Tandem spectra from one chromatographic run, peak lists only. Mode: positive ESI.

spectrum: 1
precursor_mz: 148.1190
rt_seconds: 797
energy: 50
peakList:
- [84.0807, 30]
- [85.0840, 100]
- [131.0898, 24]
- [148.1160, 3]

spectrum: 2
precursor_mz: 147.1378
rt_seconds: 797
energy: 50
peakList:
- [56.0495, 2]
- [84.0807, 100]
- [130.0862, 17]

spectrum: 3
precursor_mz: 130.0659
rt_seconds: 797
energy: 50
peakList:
- [56.0494, 3]
- [84.0807, 100]

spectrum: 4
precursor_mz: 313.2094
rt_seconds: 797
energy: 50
peakList:
- [70.0652, 100]
- [87.0187, 55]
- [98.0602, 83]
- [136.9707, 50]
- [195.1128, 95]
- [261.0393, 51]

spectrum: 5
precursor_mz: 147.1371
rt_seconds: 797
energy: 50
peakList:
- [84.0807, 100]
- [130.0862, 19]

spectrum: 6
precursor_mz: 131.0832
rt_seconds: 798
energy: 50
peakList:
- [56.0494, 2]
- [84.0807, 25]
- [85.0840, 100]

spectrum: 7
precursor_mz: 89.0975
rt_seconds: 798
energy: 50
peakList:
- [59.0595, 17]
- [59.0674, 3]
- [72.0711, 3]
- [89.0975, 100]

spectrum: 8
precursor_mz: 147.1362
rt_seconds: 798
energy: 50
peakList:
- [84.0807, 100]
- [130.0862, 18]

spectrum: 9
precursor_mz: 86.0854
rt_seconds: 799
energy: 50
peakList:
- [41.0385, 26]
- [69.0698, 100]

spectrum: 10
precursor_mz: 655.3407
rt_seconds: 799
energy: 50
peakList:
- [70.0650, 100]
- [110.0719, 9]
- [251.1775, 8]
- [319.0590, 8]
- [511.2962, 15]
- [518.6029, 9]

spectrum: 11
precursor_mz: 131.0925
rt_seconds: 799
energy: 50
peakList:
- [84.0807, 25]
- [85.0840, 100]
- [131.0898, 28]

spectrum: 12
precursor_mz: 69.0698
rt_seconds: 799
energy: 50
peakList:
- [41.0386, 100]
- [69.0699, 17]

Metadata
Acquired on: Thermo Orbitrap Exploris 240
Sample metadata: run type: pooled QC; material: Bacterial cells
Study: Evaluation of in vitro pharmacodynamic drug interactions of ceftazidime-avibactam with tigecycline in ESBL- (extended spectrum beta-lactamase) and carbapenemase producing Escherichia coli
